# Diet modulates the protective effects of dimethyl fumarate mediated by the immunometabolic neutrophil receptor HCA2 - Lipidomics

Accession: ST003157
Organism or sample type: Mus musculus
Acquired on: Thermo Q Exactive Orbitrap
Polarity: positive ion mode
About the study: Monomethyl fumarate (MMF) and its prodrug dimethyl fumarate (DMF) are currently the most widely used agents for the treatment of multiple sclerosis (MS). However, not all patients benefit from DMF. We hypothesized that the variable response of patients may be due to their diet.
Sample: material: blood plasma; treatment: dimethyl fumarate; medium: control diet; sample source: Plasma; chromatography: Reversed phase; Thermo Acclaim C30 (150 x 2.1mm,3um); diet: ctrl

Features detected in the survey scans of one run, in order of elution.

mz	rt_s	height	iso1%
938.5104	419	3.9e5	-
791.8764	419	3.4e5	125
878.5168	419	3.0e5	-
766.5662	419	2.7e5	-
498.2877	419	2.6e5	-
1006.4974	419	2.6e5	-
946.5036	419	2.5e5	-
855.9080	419	2.0e5	-
1210.8119	420	2.9e6	79
1215.7667	420	2.1e6	84
1231.7404	420	9.5e5	93
871.5249	420	8.4e5	-
678.5061	420	4.8e5	41
1252.8353	420	3.7e5	-
820.5840	420	2.1e5	-
763.5303	420	1.9e5	-
1394.7750	423	7.1e6	80
608.4639	423	2.4e6	39
1416.7562	423	1.4e6	86
630.4457	423	7.7e5	-
1484.7444	423	6.4e5	91
777.2009	423	5.4e5	109
818.5077	423	4.7e5	-
1354.7789	423	3.7e5	82
957.6588	423	3.5e5	114
1012.5245	423	2.9e5	-
521.3802	423	2.7e5	-
1226.8055	423	2.5e5	-
1389.8199	425	4.3e6	82
944.5374	425	1.7e6	46
599.5020	425	1.2e6	44
797.5555	425	8.5e5	-
719.8731	425	6.6e5	89
879.5582	425	5.6e5	-
881.5141	425	4.1e5	-
808.5138	425	3.8e5	53
1606.0741	425	3.0e5	-
1656.0942	425	2.9e5	-
1017.6627	425	2.1e5	51
1135.2719	425	2.0e5	-
705.5517	427	4.5e6	42
798.5627	427	2.0e6	43
894.5215	427	1.9e6	51
776.5761	427	1.4e6	31
727.5340	427	1.1e6	48
747.8492	427	9.6e5	74
1424.0913	427	9.6e5	-
1527.0847	427	8.6e5	87
664.4671	427	8.4e5	-
494.5646	427	6.8e5	27
892.5235	427	6.6e5	57
766.5357	427	6.1e5	57
683.5467	427	5.8e5	-
842.5084	427	5.7e5	52
1505.0985	427	5.6e5	54
620.4906	427	5.1e5	-
820.5452	427	4.2e5	-
1555.1139	427	4.0e5	-
808.5652	427	3.5e5	-
854.4823	427	3.3e5	-
748.5482	427	3.0e5	-
962.5096	427	2.8e5	-
980.6353	427	2.4e5	85
743.5688	427	2.3e5	-
1630.0779	427	2.3e5	-
851.5408	427	2.2e5	-
863.6011	427	2.0e5	-
873.5323	427	1.9e5	-
791.5272	430	2.7e6	45
874.5555	430	2.2e6	49
739.5124	430	1.2e6	51
859.5141	430	7.0e5	52
719.5681	430	5.8e5	-
762.5278	430	4.8e5	131
701.6091	430	4.7e5	-
781.4966	430	4.1e5	48
647.5023	430	3.8e5	49
897.5392	430	3.7e5	-
935.6460	430	3.2e5	96
1068.5426	430	3.1e5	-
928.5052	430	2.9e5	-
936.6089	430	2.8e5	-
1113.2593	430	2.7e5	-
726.5044	430	2.6e5	-
789.5884	430	2.5e5	-
941.5190	430	2.3e5	-
1090.5211	430	2.2e5	-
880.5838	433	1.4e6	55
1430.8336	433	9.2e5	78
1169.7130	433	8.8e5	65
634.4793	433	7.7e5	50
1475.8425	433	4.7e5	46
1452.8160	433	4.5e5	91
694.5287	433	3.8e5	-
1496.8221	433	3.2e5	99
1492.8697	433	2.8e5	-
1192.6992	433	2.6e5	-
1447.8604	433	2.5e5	-
656.4612	433	2.3e5	-
863.5547	433	2.3e5	-
